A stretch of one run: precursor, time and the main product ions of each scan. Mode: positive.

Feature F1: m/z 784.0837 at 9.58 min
117.0941 664
157.1082 422
157.1257 457
175.1362 609
186.1296 613
226.9553 302
233.1787 418
244.1726 286
313.2075 341
331.2156 300
365.1464 335
389.2597 628
447.3026 999
448.3066 382
505.3472 955
506.3465 310
563.3909 883
564.3874 281
621.4352 765
622.4368 564
679.4734 807
737.5165 474
738.5182 413
780.5126 280
780.8707 251
781.5422 358
781.5872 363
782.5141 258

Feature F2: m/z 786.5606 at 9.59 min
117.0941 6
389.2620 5
447.3025 8
505.3473 8
563.3898 7
621.4331 7
786.5602 999

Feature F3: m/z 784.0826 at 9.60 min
117.0943 701
157.1082 298
157.1272 255
175.1388 516
186.1297 487
215.1504 372
233.1798 393
291.2241 172
313.2050 260
331.2178 302
365.1489 230
389.2606 644
447.3016 999
448.3098 299
505.3466 892
506.3524 224
563.3894 947
621.4366 807
622.4437 305
679.4779 578
680.4841 217
737.5210 372
738.5151 220
781.5921 190
784.0779 199

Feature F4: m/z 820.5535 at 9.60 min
158.9657 10
785.5584 20
786.0468 13
786.5602 999
786.9225 21
787.0619 905
787.2787 11
787.3978 11
787.5641 512
787.8154 11
787.9869 16
788.0648 230
788.5667 51
789.0590 12
817.5744 12

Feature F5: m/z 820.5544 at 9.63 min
785.5557 36
786.0522 31
786.5609 999
786.9496 22
787.0628 952
787.5639 494
788.0667 186
788.5655 44
789.0676 11
817.5787 15

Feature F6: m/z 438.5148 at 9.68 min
437.2639 54
438.4225 194
438.5152 999

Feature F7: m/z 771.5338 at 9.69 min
87.0465 12
99.0824 13
117.0933 15
157.1098 16
158.9687 19
175.1400 19
226.9593 123
362.9355 21
387.2444 14
389.2634 27
430.9208 13
447.3013 37
505.3498 17
563.3990 17
621.4315 24
679.4759 25
725.5147 14
725.8423 14
748.5345 27
749.0365 11
768.5584 15
768.8775 12
769.2147 11
769.4502 30
769.5212 16
769.8807 10
769.9485 39
771.5366 999

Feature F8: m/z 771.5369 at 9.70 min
117.0936 11
158.9663 17
175.1345 10
200.1249 9
226.9573 60
362.9347 21
430.9224 9
447.3061 18
448.3206 7
505.3511 16
563.3889 11
621.4266 12
679.4741 15
725.5154 11
725.8616 7
726.1799 11
726.5204 7
737.5190 9
738.5157 7
748.5292 22
749.0413 14
749.5362 7
768.5673 11
769.2084 14
769.4427 33
769.5400 11
769.9581 20
771.5359 999

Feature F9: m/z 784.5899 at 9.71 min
115.0788 235
117.0930 224
157.1281 376
175.1433 262
186.1286 416
226.9586 328
331.2155 264
365.1475 215
389.2626 910
390.2648 253
420.8635 297
447.3029 910
448.3079 314
505.3462 999
563.3911 651
564.3978 204
621.4395 509
679.4857 483
680.4844 217
725.8492 345
726.1888 219
737.5194 323
738.5278 206
747.4314 374
749.5246 334
781.1943 211
781.5302 363
782.5985 242

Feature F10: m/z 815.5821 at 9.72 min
117.0952 7
157.1222 6
175.1386 7
184.0791 25
226.9576 11
389.2642 7
447.3031 5
505.3397 6
621.4312 8
678.6196 8
679.4690 7
737.5160 5
785.5432 6
786.5641 60
787.0607 36
787.5626 11
795.5626 5
813.4815 11
813.9781 8
815.5825 999

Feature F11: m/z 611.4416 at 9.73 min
135.0045 38
158.9729 61
184.8956 49
200.9640 41
216.9299 45
226.9548 84
337.1137 106
609.4323 61
611.4431 999

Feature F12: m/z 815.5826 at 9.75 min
184.0799 7
447.3038 9
505.3477 7
563.3924 7
621.4297 5
679.4743 6
737.5234 5
786.5604 7
815.5821 999

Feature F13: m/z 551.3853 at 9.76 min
158.9690 42
218.9289 22
240.9269 25
337.1154 93
338.1148 23
548.3950 24
549.3954 38
551.3875 999

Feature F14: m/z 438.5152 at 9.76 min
71.0875 27
90.9782 27
184.8971 29
438.5141 999

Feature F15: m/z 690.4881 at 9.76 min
99.0811 24
158.9673 54
216.9296 85
226.9565 123
687.4710 28
687.5500 36
690.4913 999

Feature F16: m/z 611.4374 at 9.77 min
135.0071 80
158.9670 147
200.9523 57
226.9566 157
337.1177 149
452.7985 54
609.0928 59
609.4350 58
611.4370 999

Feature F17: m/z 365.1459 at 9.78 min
90.9794 607
105.0369 51
158.9675 486
161.0259 52
184.8958 81
226.9571 231
240.9260 67
243.1065 51
365.1439 999

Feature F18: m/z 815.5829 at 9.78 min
117.0938 6
389.2613 6
447.3048 6
505.3483 7
563.3947 7
621.4339 6
815.5823 999

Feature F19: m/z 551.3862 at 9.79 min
90.9786 8
240.9240 10
322.8759 12
337.1132 14
338.1157 27
447.2946 16
551.3854 999

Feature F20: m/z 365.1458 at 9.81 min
90.9785 592
105.0363 49
158.9690 511
226.9586 219
243.1076 38
300.8937 51
363.2259 72
365.1462 999

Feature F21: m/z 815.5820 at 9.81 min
389.2608 5
447.3031 6
505.3478 7
563.3908 6
621.4332 7
737.5222 5
815.5824 999

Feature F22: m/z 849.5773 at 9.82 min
814.5837 29
815.0663 15
815.4135 20
815.5822 999
815.7557 10
815.8785 16
815.9399 15
816.0837 961
816.5867 562
817.0879 205
817.5901 40
818.0867 15

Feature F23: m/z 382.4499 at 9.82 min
107.9730 69
382.4503 999

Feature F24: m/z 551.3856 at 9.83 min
158.9696 10
240.9230 7
242.9199 6
313.2079 7
331.2171 5
337.1156 6
338.1216 11
389.2644 8
505.3535 9
549.3990 7
551.3862 999

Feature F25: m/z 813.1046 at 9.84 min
115.0786 214
117.0941 507
157.1085 438
175.1380 506
186.1299 398
215.1504 189
233.1824 240
244.1720 188
313.2102 190
331.2180 193
337.1112 193
389.2599 825
447.3040 999
448.3068 238
505.3481 759
563.3900 739
564.3936 366
621.4335 789
622.4353 263
679.4747 690
680.4772 276
737.5170 568
738.5237 233
795.5659 365
796.5738 181
809.5612 170

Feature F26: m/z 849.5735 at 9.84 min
814.5759 33
815.0742 18
815.5827 999
815.8539 10
816.0835 949
816.5854 529
817.0873 230
817.5886 53
818.0873 18

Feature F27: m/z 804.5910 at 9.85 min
99.0831 74
115.0791 45
117.0939 170
157.1070 71
175.1370 151
186.1300 85
226.9592 88
233.1843 49
313.2061 70
331.2185 88
389.2610 169
447.3048 240
448.3096 50
505.3466 140
506.3575 59
563.3906 191
564.4021 91
621.4357 126
679.4824 143
680.4791 83
737.5226 114
795.5587 45
796.5704 48
800.5605 317
801.0616 999
801.5601 628
802.0652 270
802.5676 97

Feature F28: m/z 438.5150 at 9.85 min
436.4096 39
438.5162 999

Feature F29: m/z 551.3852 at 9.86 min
337.1171 5
338.1195 7
389.2607 9
447.3001 6
505.3488 6
551.3846 999

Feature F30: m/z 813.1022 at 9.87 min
117.0940 609
157.1071 400
157.1263 257
175.1372 626
186.1294 662
215.1526 305
233.1804 347
313.2079 263
331.2200 307
389.2605 999
447.3028 938
448.3061 231
505.3479 937
506.3488 253
563.3896 894
564.3900 280
621.4318 980
622.4380 308
679.4785 803
680.4812 320
737.5175 698
738.5198 375
795.5587 460
796.5704 250
810.5446 240

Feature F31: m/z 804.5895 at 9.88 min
117.0931 36
175.1375 44
186.1296 26
226.9580 37
233.1839 22
331.2186 27
371.2502 20
389.2620 54
447.3068 55
505.3485 57
506.3503 22
563.3893 52
621.4307 52
622.4362 22
679.4797 40
680.4815 22
737.5225 37
777.5507 22
778.0619 26
795.5643 30
800.5581 287
801.0612 999
801.1655 21
801.5609 619
801.9769 21
802.0631 260
802.5674 92
803.0735 22

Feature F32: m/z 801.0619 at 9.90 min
87.0469 14
90.9792 8
115.0804 15
117.0930 21
157.1254 14
175.1388 18
186.1293 15
226.9572 29
331.2153 10
389.2600 24
447.3053 39
505.3471 30
563.3900 22
564.3941 9
621.4320 19
679.4828 33
680.4761 13
737.5224 18
738.5262 9
777.5550 11
778.0632 13
778.5526 12
793.6775 8
795.5697 13
797.5634 10
797.6169 9
799.5502 21
801.0596 999

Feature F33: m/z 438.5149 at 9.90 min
270.3247 27
436.2933 27
438.5133 999

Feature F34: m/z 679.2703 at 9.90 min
135.0058 21
158.9660 36
226.9576 44
270.9844 19
337.1129 443
338.1151 107
339.1221 13
365.1455 999
366.1494 205
367.1478 35
430.8581 17
676.4705 44
676.9687 17
677.4726 51

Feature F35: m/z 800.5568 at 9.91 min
99.0823 6
115.0792 6
117.0946 16
157.1236 9
158.9665 7
226.9566 15
265.9713 12
313.2116 9
320.8718 7
362.9395 6
389.2601 18
447.3038 17
505.3452 15
506.3494 6
563.3898 12
621.4362 14
679.4733 12
777.5591 15
778.0262 7
778.0607 10
778.5624 6
791.7478 6
795.5692 11
796.5612 9
797.5581 12
798.5515 7
798.5919 6
800.5575 999

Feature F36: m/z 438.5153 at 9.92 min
238.8925 24
436.4141 34
438.5142 999

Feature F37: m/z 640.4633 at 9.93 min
90.9780 66
158.9691 37
216.9267 37
226.9589 72
322.8771 65
325.2072 217
337.1149 176
390.8674 124
391.8649 46
430.8646 44
637.4505 55
637.9467 46
638.4520 75
640.4644 999

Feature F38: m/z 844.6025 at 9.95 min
117.0928 7
175.1360 8
186.1299 7
226.9580 7
447.3042 9
505.3484 6
563.3886 9
621.4319 7
679.4747 6
737.5154 6
795.5587 6
815.5836 35
816.0825 19
841.5743 5
844.6030 999

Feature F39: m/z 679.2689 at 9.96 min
90.9792 17
158.9673 28
200.9576 12
216.9248 21
226.9574 30
270.9807 21
337.1135 472
338.1177 98
365.1457 999
366.1483 206
367.1462 41
452.7985 13
676.4677 38
676.6647 12
676.9726 19
677.4563 26

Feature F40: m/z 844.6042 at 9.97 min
117.0942 6
389.2622 7
447.3040 5
505.3470 9
563.3903 7
621.4339 8
679.4784 5
815.5852 6
816.0859 5
844.6033 999

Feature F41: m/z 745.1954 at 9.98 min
117.0914 19
129.9897 26
158.9664 37
197.9810 18
226.9584 54
262.2602 44
263.2656 21
265.9698 37
380.2472 18
545.5259 19
720.5001 22
721.1572 26
725.5121 57
725.8534 60
726.1813 72
726.5137 33
741.5146 19
741.5962 21
741.8423 32
741.8949 27
742.1861 35
742.5226 52
742.6049 30
743.0281 22
745.1983 999

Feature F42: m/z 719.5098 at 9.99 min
90.9779 43
158.9677 58
186.1291 27
226.9570 154
243.9470 41
330.9015 40
348.9043 30
398.8748 27
416.8876 29
420.8600 33
447.3013 35
466.8734 42
490.8234 33
496.3432 31
717.4824 48
719.5115 999

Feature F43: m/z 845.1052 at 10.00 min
447.3038 7
563.3931 8
621.4351 6
679.4752 6
843.5939 31
845.1046 999

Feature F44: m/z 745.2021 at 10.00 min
117.0958 17
129.9915 19
158.9695 36
195.0078 17
197.9817 17
216.9272 20
226.9586 90
252.8853 17
262.2582 60
265.9718 36
362.9366 17
438.2935 23
467.3145 18
525.3676 34
544.5205 21
725.5172 63
725.8554 57
726.1872 47
741.5092 31
741.6060 24
741.8425 29
742.1774 39
742.5273 41
742.6039 34
743.0287 26
743.5153 56
745.1986 999

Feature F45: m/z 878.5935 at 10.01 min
843.5958 23
844.0915 24
844.6030 926
844.9418 13
845.1044 999
845.6071 587
846.1064 178
846.6119 43
847.1107 22

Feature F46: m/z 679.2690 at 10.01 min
90.9778 15
158.9665 26
226.9580 40
243.1049 13
265.9677 13
270.9792 16
337.1129 417
338.1160 102
365.0746 23
365.1457 999
366.1493 229
367.1527 19
675.9718 14
676.4792 14
676.9808 22
677.4608 47
677.4965 61
677.5554 14

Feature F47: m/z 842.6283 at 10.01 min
117.0935 657
157.1074 415
157.1285 349
175.1378 436
186.1298 574
215.1492 335
226.9583 532
233.1819 340
244.1728 200
313.2068 323
362.9356 254
389.2635 739
390.2632 209
447.3043 974
505.3469 999
506.3467 252
563.3887 902
564.3936 292
619.4111 213
621.4329 994
622.4330 340
679.4746 669
680.4746 324
737.5179 709
738.5184 318
795.5702 591
796.5706 265
839.5941 382

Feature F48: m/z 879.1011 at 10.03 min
226.9577 13
843.5961 26
844.0951 25
844.4413 10
844.6031 999
844.9261 10
845.1040 837
845.4669 13
845.6061 464
846.1074 201
846.6098 63
847.1018 12

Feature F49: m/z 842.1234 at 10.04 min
117.0934 622
157.1086 452
175.1389 628
186.1291 454
215.1531 315
226.9571 475
233.1807 410
244.1745 200
313.2097 219
331.2181 220
362.9371 283
389.2610 681
430.9229 259
447.3058 943
505.3483 976
506.3500 246
563.3895 971
564.3943 229
621.4313 999
622.4348 456
679.4757 837
680.4811 490
737.5195 722
738.5223 374
795.5609 537
796.5691 236
839.5938 244

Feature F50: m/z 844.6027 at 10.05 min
389.2622 5
447.3049 5
505.3480 5
563.3900 6
621.4327 7
679.4775 6
737.5204 6
844.6031 999

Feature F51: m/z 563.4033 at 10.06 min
90.9790 250
117.0946 84
158.9691 473
175.1389 95
226.9577 999
313.2072 80
331.2213 63
342.7368 63
351.2341 68
362.9364 46
371.2544 92
380.2563 124
389.2594 211
409.2776 129
438.2967 89
438.8104 55
447.3036 90
448.3081 53
467.3201 45
467.8213 45
496.3284 61
497.3503 48
505.3422 107
545.8797 46
560.7129 94
561.0512 99
561.3759 70
561.4109 133

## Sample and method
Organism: Homo sapiens
Acquired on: impact
Study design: Untargeted LC-MS/MS metabolomics of human urine and stool samples from people with type 1 diabetes and non-diabetic controls, with normal or overweight status. The design supports comparing disease groups and body-weight groups.
Method: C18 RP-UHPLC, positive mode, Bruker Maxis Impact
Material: Urine
Study: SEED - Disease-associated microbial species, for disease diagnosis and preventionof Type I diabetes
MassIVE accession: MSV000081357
